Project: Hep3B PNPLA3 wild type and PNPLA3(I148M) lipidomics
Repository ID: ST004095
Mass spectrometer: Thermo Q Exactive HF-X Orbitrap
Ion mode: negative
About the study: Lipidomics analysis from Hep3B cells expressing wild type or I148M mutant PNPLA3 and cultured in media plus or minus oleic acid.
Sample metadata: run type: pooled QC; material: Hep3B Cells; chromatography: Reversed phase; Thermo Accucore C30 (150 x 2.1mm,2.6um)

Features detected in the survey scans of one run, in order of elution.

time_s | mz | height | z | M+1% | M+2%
1191 | 798.6058 | 6.1e4 | - | - | -
1191 | 624.8683 | 5.0e4 | - | - | -
1191 | 860.5903 | 4.8e4 | - | - | -
1191 | 918.7174 | 4.2e4 | - | - | -
1192 | 606.9474 | 5.7e4 | - | - | -
1192 | 763.6050 | 5.4e4 | - | - | -
1192 | 859.5882 | 5.2e4 | - | - | -
1192 | 727.5999 | 4.3e4 | - | - | -
1194 | 249.0296 | 1.6e5 | - | - | -
1194 | 248.9883 | 7.6e4 | - | - | -
1194 | 308.9160 | 7.2e4 | - | - | -
1194 | 436.8769 | 4.1e4 | - | - | -
1195 | 695.6547 | 6.0e4 | - | - | -
1195 | 473.2823 | 5.5e4 | - | - | -
1195 | 714.6239 | 4.7e4 | - | - | -
1196 | 975.7660 | 1.9e5 | 1 | 67 | -
1196 | 949.7506 | 1.1e5 | 1 | 67 | -
1196 | 386.9396 | 8.6e4 | - | - | -
1196 | 356.1440 | 5.4e4 | - | - | -
1196 | 226.9714 | 4.8e4 | - | - | -
1197 | 1478.0080 | 1.5e5 | 1 | 82 | 69
1197 | 219.8782 | 1.1e5 | - | - | -
1197 | 667.6235 | 7.1e4 | - | - | -
1197 | 243.1600 | 5.2e4 | - | - | -
1197 | 727.5108 | 5.1e4 | - | - | -
1197 | 265.9376 | 4.4e4 | - | - | -
1197 | 286.0268 | 2.6e5 | - | - | -
1197 | 202.9284 | 1.9e5 | - | - | -
1197 | 222.8779 | 1.9e5 | - | - | -
1197 | 248.9797 | 1.2e5 | - | - | -
1197 | 454.4347 | 8.1e4 | - | - | -
1197 | 248.9316 | 7.2e4 | - | - | -
1197 | 296.8924 | 6.6e4 | - | - | -
1197 | 288.1397 | 4.9e4 | - | - | -
1197 | 625.5774 | 4.3e4 | - | - | -
1197 | 358.0484 | 3.9e4 | - | - | -
1198 | 1377.9782 | 7.0e4 | 1 | 65 | -
1198 | 453.9257 | 4.8e4 | - | - | -
1198 | 223.0281 | 4.6e4 | - | - | -
1198 | 1483.0442 | 4.4e4 | - | - | -
1198 | 748.6189 | 3.9e4 | - | - | -
1199 | 593.5880 | 2.1e5 | - | - | -
1199 | 514.8931 | 1.4e5 | - | - | -
1199 | 214.4196 | 7.7e4 | - | - | -
1199 | 273.9803 | 6.2e4 | - | - | -
1199 | 678.6854 | 5.1e4 | - | - | -
1199 | 275.0766 | 4.1e4 | - | - | -
1200 | 604.8719 | 6.1e4 | - | - | -
1200 | 285.0315 | 6.0e4 | - | - | -
1200 | 606.9476 | 5.8e4 | - | - | -
1200 | 728.0113 | 4.4e4 | - | - | -
1200 | 668.6264 | 4.0e4 | - | - | -
1201 | 1482.0372 | 6.1e4 | - | - | -
1201 | 763.6047 | 4.2e4 | - | - | -
1202 | 813.5979 | 2.3e5 | - | - | -
1202 | 274.9766 | 1.8e5 | - | - | -
1202 | 621.6191 | 1.4e5 | - | - | -
1202 | 797.6024 | 1.1e5 | 1 | 57 | -
1202 | 541.4831 | 8.9e4 | - | - | -
1202 | 510.8811 | 7.4e4 | - | - | -
1202 | 578.8687 | 5.0e4 | - | - | -
1202 | 206.9421 | 4.9e4 | - | - | -
1202 | 860.5900 | 4.5e4 | - | - | -
1202 | 650.8684 | 4.4e4 | - | - | -
1202 | 859.5874 | 4.2e4 | - | - | -
1203 | 624.8680 | 5.7e4 | - | - | -
1203 | 794.6322 | 4.6e4 | - | - | -
1203 | 229.9054 | 4.2e4 | - | - | -
1204 | 588.8977 | 1.4e5 | - | - | -
1204 | 656.8851 | 1.2e5 | - | - | -
1204 | 582.8803 | 8.4e4 | - | - | -
1204 | 369.9649 | 5.2e4 | - | - | -
1204 | 352.9878 | 4.7e4 | - | - | -
1204 | 511.4732 | 4.0e4 | - | - | -
1204 | 664.6697 | 4.0e4 | - | - | -
1205 | 504.9365 | 2.3e5 | - | - | -
1205 | 249.0291 | 1.5e5 | - | - | -
1205 | 374.9066 | 1.5e5 | - | - | -
1206 | 238.9316 | 1.5e5 | - | - | -
1206 | 248.9272 | 6.9e4 | - | - | -
1206 | 1012.8738 | 4.3e4 | - | - | -
1206 | 761.6045 | 4.0e4 | - | - | -
1206 | 942.8471 | 4.0e4 | - | - | -
1206 | 248.9405 | 1.1e5 | - | - | -
1206 | 357.0113 | 5.9e4 | - | - | -
1207 | 249.0350 | 2.1e5 | - | - | -
1208 | 248.9748 | 1.8e5 | - | - | -
1208 | 248.9359 | 9.0e4 | - | - | -
1208 | 248.9927 | 7.3e4 | - | - | -
1208 | 228.9633 | 4.6e4 | - | - | -
1208 | 514.4538 | 4.4e4 | - | - | -
1208 | 396.9674 | 4.4e4 | - | - | -
1208 | 673.4806 | 4.3e4 | - | - | -
1208 | 316.9584 | 4.0e4 | - | - | -
1209 | 951.7655 | 1.8e5 | 1 | 72 | -
1209 | 248.8844 | 1.7e5 | - | - | -
1209 | 977.7809 | 1.2e5 | - | - | -
1209 | 214.4159 | 1.0e5 | - | - | -
1209 | 288.9364 | 5.9e4 | - | - | -
1209 | 291.0333 | 4.1e4 | - | - | -
1210 | 925.7504 | 1.2e5 | 1 | 71 | -
1210 | 210.9686 | 4.3e4 | - | - | -
1212 | 226.9655 | 2.7e5 | - | - | -
1213 | 225.0072 | 9.5e4 | - | - | -
1213 | 215.0046 | 8.5e4 | - | - | -
1213 | 257.0518 | 5.2e4 | - | - | -
1213 | 299.0262 | 4.0e4 | - | - | -
1213 | 849.7189 | 2.3e5 | 1 | 55 | 18
1213 | 891.7219 | 5.0e4 | 1 | 71 | 63
1213 | 217.0002 | 4.1e4 | - | - | -
1214 | 1003.7965 | 9.4e4 | 1 | 74 | -
1214 | 285.9087 | 4.0e4 | - | - | -
1215 | 257.1758 | 4.0e4 | - | - | -
1216 | 977.7817 | 1.4e5 | 1 | 76 | -
1216 | 268.9542 | 5.4e4 | - | - | -
1217 | 362.9409 | 1.5e5 | 1 | 16 | -
1218 | 210.9984 | 5.0e4 | - | - | -
1220 | 248.9844 | 9.2e4 | - | - | -
1220 | 498.9167 | 4.3e4 | - | - | -
1221 | 348.9539 | 1.2e5 | - | - | -
1221 | 513.4511 | 9.2e4 | - | - | -
1221 | 541.4828 | 8.0e4 | 1 | 38 | -
1221 | 248.9276 | 7.7e4 | - | - | -
1221 | 207.0882 | 6.6e4 | - | - | -
1221 | 214.4197 | 6.0e4 | - | - | -
1221 | 296.8923 | 5.1e4 | - | - | -
1221 | 272.0193 | 5.0e4 | - | - | -
1221 | 471.4038 | 4.9e4 | - | - | -
1221 | 387.1021 | 4.7e4 | - | - | -
1221 | 369.9646 | 4.5e4 | - | - | -
1221 | 328.9803 | 4.2e4 | - | - | -
1221 | 472.9170 | 4.1e4 | - | - | -
1221 | 224.9988 | 4.0e4 | - | - | -
1221 | 462.8796 | 4.0e4 | - | - | -
1221 | 536.8838 | 1.6e5 | - | - | -
1221 | 528.4697 | 1.3e5 | 1 | 22 | -
1221 | 249.0275 | 1.3e5 | - | - | -
1221 | 1432.0233 | 9.8e4 | 1 | 62 | -
1221 | 608.6070 | 8.0e4 | - | - | -
1221 | 953.7812 | 7.6e4 | 1 | 60 | -
1221 | 930.8490 | 5.7e4 | - | - | -
1221 | 582.8804 | 5.6e4 | - | - | -
1221 | 956.8648 | 5.0e4 | - | - | -
1221 | 273.9803 | 3.9e4 | - | - | -
1222 | 306.9189 | 1.9e5 | - | - | -
1222 | 332.9218 | 1.5e5 | - | - | -
1222 | 588.8977 | 1.0e5 | - | - | -
1222 | 248.9937 | 6.8e4 | - | - | -
1222 | 231.9852 | 5.5e4 | - | - | -
1222 | 1459.0429 | 5.1e4 | - | - | -
1222 | 248.7134 | 4.9e4 | - | - | -
1222 | 510.8812 | 4.5e4 | - | - | -
1222 | 719.5860 | 4.3e4 | - | - | -
1222 | 776.5450 | 4.0e4 | - | - | -
1223 | 504.9363 | 2.3e5 | - | - | -
1223 | 499.4353 | 2.2e5 | 1 | 37 | -
1223 | 446.9055 | 2.0e5 | - | - | -
1223 | 204.9699 | 1.9e5 | - | - | -
1223 | 583.5302 | 1.7e5 | 1 | 45 | -
1223 | 400.9091 | 1.7e5 | - | - | -
1223 | 274.9763 | 1.4e5 | - | - | -
1223 | 709.6460 | 1.3e5 | - | - | -
1223 | 374.9064 | 1.3e5 | - | - | -
1223 | 813.5973 | 1.1e5 | - | - | -
1223 | 656.8852 | 1.0e5 | - | - | -
1223 | 464.9545 | 5.8e4 | - | - | -
1223 | 367.9605 | 5.7e4 | - | - | -
1223 | 401.9253 | 5.6e4 | - | - | -
1223 | 298.9572 | 5.0e4 | - | - | -
1223 | 597.5457 | 4.9e4 | - | - | -
1223 | 396.9675 | 4.8e4 | - | - | -
1223 | 486.4226 | 4.6e4 | - | - | -
1223 | 797.6016 | 4.4e4 | - | - | -
1223 | 376.9035 | 4.3e4 | - | - | -
1224 | 402.9844 | 1.9e5 | - | - | -
1224 | 238.9314 | 1.6e5 | - | - | -
1224 | 248.9797 | 1.3e5 | - | - | -
1224 | 622.6226 | 7.7e4 | - | - | -
1224 | 407.1686 | 6.8e4 | - | - | -
1224 | 736.5854 | 6.0e4 | - | - | -
1224 | 430.9286 | 6.0e4 | - | - | -
1224 | 469.9130 | 4.5e4 | - | - | -
1224 | 418.9584 | 4.0e4 | - | - | -
1225 | 639.5919 | 9.3e4 | - | - | -
1225 | 248.9885 | 7.4e4 | - | - | -
1226 | 248.9449 | 3.1e5 | - | - | -
1226 | 248.9748 | 1.9e5 | - | - | -
1226 | 266.9323 | 6.9e4 | - | - | -
1227 | 248.9480 | 3.1e5 | - | - | -
1227 | 334.9971 | 1.9e5 | - | - | -
1228 | 267.0099 | 1.8e5 | - | - | -
1228 | 367.9064 | 1.2e5 | - | - | -
1228 | 214.4159 | 1.0e5 | - | - | -
1228 | 435.8937 | 6.2e4 | - | - | -
1228 | 303.9135 | 5.3e4 | - | - | -
1228 | 748.6186 | 4.1e4 | - | - | -
1229 | 378.9182 | 3.3e5 | - | - | -
1229 | 250.1081 | 1.1e5 | - | - | -
1229 | 247.8200 | 1.0e5 | - | - | -
1229 | 317.9511 | 8.2e4 | - | - | -
1229 | 308.9160 | 6.6e4 | - | - | -
1229 | 240.9284 | 5.6e4 | - | - | -
1229 | 250.1160 | 4.8e4 | - | - | -
1229 | 394.8919 | 4.8e4 | - | - | -
1229 | 371.0447 | 4.7e4 | - | - | -
1229 | 227.9666 | 4.0e4 | - | - | -
1230 | 430.0689 | 8.1e4 | - | - | -
1230 | 485.4197 | 7.5e4 | - | - | -
1230 | 727.6480 | 5.1e4 | - | - | -
1230 | 702.5872 | 8.0e4 | - | - | -
1230 | 333.9379 | 7.7e4 | - | - | -
1230 | 248.9359 | 7.5e4 | - | - | -
1230 | 814.6005 | 6.1e4 | - | - | -
1230 | 234.9292 | 5.6e4 | - | - | -
1230 | 285.0314 | 5.2e4 | - | - | -
1230 | 300.9020 | 4.6e4 | - | - | -
1231 | 250.9642 | 3.4e5 | - | - | -
1231 | 514.8929 | 1.1e5 | - | - | -
1231 | 538.9593 | 9.9e4 | - | - | -
1231 | 443.0619 | 5.0e4 | - | - | -
1231 | 436.8767 | 4.5e4 | - | - | -
1231 | 203.9406 | 4.2e4 | - | - | -
1231 | 379.1557 | 4.0e4 | - | - | -
1232 | 527.4666 | 3.3e5 | - | - | -
1232 | 735.5814 | 1.1e5 | - | - | -
1232 | 636.6381 | 5.5e4 | - | - | -
1232 | 265.9505 | 5.3e4 | - | - | -
1232 | 695.6547 | 5.1e4 | - | - | -
1232 | 1012.8746 | 4.8e4 | - | - | -
1232 | 581.1381 | 4.5e4 | - | - | -
1232 | 727.6000 | 4.2e4 | - | - | -
1233 | 555.4983 | 2.5e5 | - | - | -
1233 | 248.8913 | 1.9e5 | - | - | -
1233 | 1005.8124 | 1.5e5 | 1 | 73 | -
1233 | 611.5616 | 1.3e5 | 1 | 44 | -
1233 | 248.9405 | 1.1e5 | - | - | -
1233 | 522.9138 | 7.6e4 | - | - | -
1233 | 667.6228 | 6.3e4 | - | - | -
1233 | 511.4729 | 4.7e4 | - | - | -
1233 | 473.2821 | 4.4e4 | - | - | -
1233 | 383.3528 | 4.4e4 | - | - | -
1234 | 743.5945 | 1.0e5 | - | - | -
1234 | 436.9492 | 7.7e4 | - | - | -
1234 | 956.8645 | 5.6e4 | 1 | 64 | -
1234 | 230.9314 | 4.8e4 | - | - | -
1234 | 715.6134 | 4.7e4 | - | - | -
1235 | 470.9719 | 1.1e5 | - | - | -
1235 | 442.8939 | 8.9e4 | - | - | -
1235 | 762.6021 | 6.9e4 | - | - | -
1235 | 581.5277 | 6.3e4 | - | - | -
1235 | 930.8496 | 6.0e4 | - | - | -
1235 | 797.6027 | 5.5e4 | - | - | -
1235 | 737.5799 | 5.0e4 | - | - | -
1235 | 719.5860 | 4.3e4 | - | - | -
1235 | 488.8929 | 4.0e4 | - | - | -
1236 | 248.8836 | 1.2e5 | - | - | -
1236 | 635.6346 | 1.1e5 | - | - | -
1236 | 468.8963 | 9.6e4 | - | - | -
1236 | 979.7970 | 8.4e4 | 1 | 80 | -
1236 | 248.9316 | 8.1e4 | - | - | -
1236 | 204.9399 | 8.1e4 | - | - | -
1236 | 609.5580 | 7.9e4 | 1 | 35 | -
1236 | 713.6201 | 7.6e4 | - | - | -
1236 | 932.8629 | 6.9e4 | - | - | -
1236 | 202.9391 | 5.5e4 | - | - | -
1236 | 214.4131 | 5.2e4 | - | - | -
1237 | 958.8802 | 1.4e5 | 1 | 67 | -
1240 | 953.7813 | 3.1e5 | 1 | 64 | -
1240 | 404.9289 | 1.2e5 | - | - | -
1240 | 336.9415 | 1.1e5 | - | - | -
1240 | 919.7538 | 1.0e5 | 1 | 55 | 47
1240 | 242.1759 | 9.4e4 | - | - | -
1240 | 215.0045 | 7.8e4 | - | - | -
1240 | 299.0262 | 4.9e4 | - | - | -
1241 | 285.9086 | 4.0e4 | - | - | -
1243 | 257.0518 | 5.0e4 | - | - | -
1243 | 218.9959 | 4.0e4 | - | - | -
1244 | 225.0072 | 1.0e5 | - | - | -
1244 | 217.0001 | 4.3e4 | - | - | -
1245 | 955.7967 | 2.7e5 | 1 | 71 | 23
1246 | 851.7347 | 1.2e5 | 1 | 61 | -
1247 | 429.1503 | 7.1e4 | - | - | -
1247 | 224.9987 | 5.0e4 | - | - | -
1248 | 267.0098 | 2.0e5 | - | - | -
1248 | 300.9749 | 1.9e5 | - | - | -
1248 | 304.9140 | 5.1e4 | - | - | -
1248 | 229.1441 | 4.3e4 | - | - | -
1249 | 204.9699 | 2.1e5 | - | - | -
1249 | 285.0312 | 7.5e4 | - | - | -
1249 | 506.9815 | 4.2e4 | - | - | -
1249 | 250.1082 | 1.0e5 | - | - | -
1249 | 396.9675 | 6.0e4 | - | - | -
1249 | 240.9283 | 5.4e4 | - | - | -
1250 | 378.9182 | 3.2e5 | - | - | -
1250 | 385.9386 | 3.1e5 | - | - | -
1250 | 248.9356 | 9.7e4 | - | - | -
1250 | 247.8199 | 9.7e4 | - | - | -
1250 | 333.9378 | 9.0e4 | - | - | -
1250 | 569.5142 | 5.6e4 | - | - | -
1250 | 300.9019 | 5.3e4 | - | - | -
1250 | 394.8918 | 4.8e4 | - | - | -
1251 | 402.9844 | 2.0e5 | - | - | -
1251 | 435.8938 | 7.1e4 | - | - | -
1251 | 369.9647 | 5.9e4 | - | - | -
1251 | 471.4038 | 4.9e4 | - | - | -
1251 | 696.6579 | 4.2e4 | - | - | -
1251 | 387.1020 | 4.1e4 | - | - | -
1252 | 1007.8282 | 6.5e4 | 1 | 73 | -
1252 | 640.5954 | 6.1e4 | - | - | -
1252 | 695.6546 | 5.6e4 | - | - | -
1253 | 430.9284 | 7.7e4 | - | - | -
1253 | 727.6476 | 6.7e4 | - | - | -
1253 | 265.9505 | 5.1e4 | - | - | -
1253 | 597.5460 | 4.7e4 | - | - | -
1254 | 348.9539 | 9.0e4 | - | - | -
1254 | 248.9925 | 6.7e4 | - | - | -
1254 | 371.0447 | 4.9e4 | - | - | -
1254 | 203.9405 | 4.0e4 | - | - | -
1255 | 584.5323 | 9.4e4 | - | - | -
1255 | 357.0110 | 6.3e4 | - | - | -
1255 | 368.8893 | 5.8e4 | - | - | -
1255 | 664.6697 | 5.2e4 | - | - | -
1255 | 932.8660 | 4.2e4 | - | - | -
1256 | 238.9315 | 1.7e5 | - | - | -
1256 | 248.9886 | 8.7e4 | - | - | -
1256 | 430.0689 | 8.1e4 | - | - | -
1256 | 308.9159 | 7.8e4 | - | - | -
1256 | 248.9274 | 7.6e4 | - | - | -
1256 | 386.9395 | 6.6e4 | - | - | -
1256 | 464.9548 | 6.1e4 | - | - | -
1256 | 296.8922 | 5.9e4 | - | - | -
1256 | 229.9054 | 5.1e4 | - | - | -
1256 | 248.7139 | 4.4e4 | - | - | -
1257 | 306.9189 | 1.9e5 | - | - | -
1257 | 400.9090 | 1.7e5 | - | - | -
1257 | 214.4173 | 8.2e4 | - | - | -
1257 | 737.5803 | 7.0e4 | - | - | -
1257 | 265.1477 | 4.1e4 | - | - | -
1257 | 324.9682 | 4.0e4 | - | - | -
1257 | 248.8896 | 2.3e5 | - | - | -
1257 | 446.9056 | 1.8e5 | - | - | -
1257 | 500.4384 | 9.1e4 | - | - | -
1257 | 248.9841 | 8.5e4 | - | - | -
1257 | 488.8928 | 6.5e4 | - | - | -
1257 | 367.9605 | 5.7e4 | - | - | -
1257 | 392.9559 | 5.0e4 | - | - | -
1257 | 420.9049 | 4.2e4 | - | - | -
1257 | 673.4809 | 4.0e4 | - | - | -
1258 | 504.9362 | 3.1e5 | - | - | -
1258 | 583.5302 | 2.0e5 | - | - | -
1258 | 274.9764 | 1.8e5 | - | - | -
1258 | 649.6503 | 1.1e5 | 1 | 56 | -
1258 | 468.8964 | 1.1e5 | - | - | -
1258 | 248.9318 | 9.1e4 | - | - | -
1258 | 513.4513 | 8.7e4 | - | - | -
1258 | 469.9129 | 5.6e4 | - | - | -
1258 | 645.1507 | 5.0e4 | - | - | -
1258 | 674.9343 | 4.9e4 | - | - | -
1258 | 458.8678 | 4.5e4 | - | - | -
1258 | 472.9169 | 4.4e4 | - | - | -
1258 | 498.9168 | 4.1e4 | - | - | -
1259 | 374.9065 | 1.3e5 | - | - | -
1259 | 470.9718 | 1.2e5 | - | - | -
1259 | 514.8929 | 1.2e5 | - | - | -
1259 | 538.9594 | 1.1e5 | - | - | -
1259 | 442.8937 | 1.1e5 | - | - | -
1259 | 436.9491 | 1.0e5 | - | - | -
1259 | 202.9391 | 6.3e4 | - | - | -
1259 | 376.9035 | 5.2e4 | - | - | -
1259 | 715.6131 | 5.1e4 | 1 | 64 | -
1259 | 556.8806 | 4.9e4 | - | - | -
1259 | 742.6323 | 3.9e4 | - | - | -
1260 | 536.8837 | 1.9e5 | - | - | -
1260 | 581.5274 | 7.7e4 | - | - | -
1260 | 606.9472 | 7.2e4 | - | - | -
1260 | 410.9513 | 5.8e4 | - | - | -
1260 | 636.6381 | 5.3e4 | - | - | -
1260 | 624.8679 | 5.2e4 | - | - | -
1260 | 540.9051 | 4.1e4 | - | - | -
1260 | 512.8785 | 4.0e4 | - | - | -
1261 | 656.8850 | 2.0e5 | - | - | -
1261 | 588.8974 | 1.5e5 | - | - | -
1261 | 958.8809 | 1.2e5 | 1 | 56 | -
1261 | 762.6012 | 1.0e5 | 1 | 47 | -
1261 | 714.6234 | 5.4e4 | - | - | -
1261 | 650.8683 | 4.0e4 | - | - | -
1262 | 813.5975 | 2.6e5 | 1 | 47 | 13
1262 | 735.5815 | 1.7e5 | 1 | 44 | -
1262 | 797.6024 | 1.4e5 | 1 | 52 | -
1262 | 667.6236 | 7.5e4 | - | - | -
1262 | 719.5861 | 6.4e4 | 1 | 60 | -
1262 | 727.5995 | 5.7e4 | 1 | 60 | -
1262 | 859.5871 | 5.5e4 | 1 | 73 | -
1262 | 457.3883 | 5.4e4 | - | - | -
1262 | 724.8721 | 5.4e4 | - | - | -
1262 | 273.9803 | 5.3e4 | - | - | -
1262 | 672.8594 | 4.3e4 | - | - | -
1263 | 510.8811 | 7.9e4 | - | - | -
1263 | 793.6289 | 6.7e4 | 1 | 61 | -
1263 | 401.9253 | 6.5e4 | - | - | -
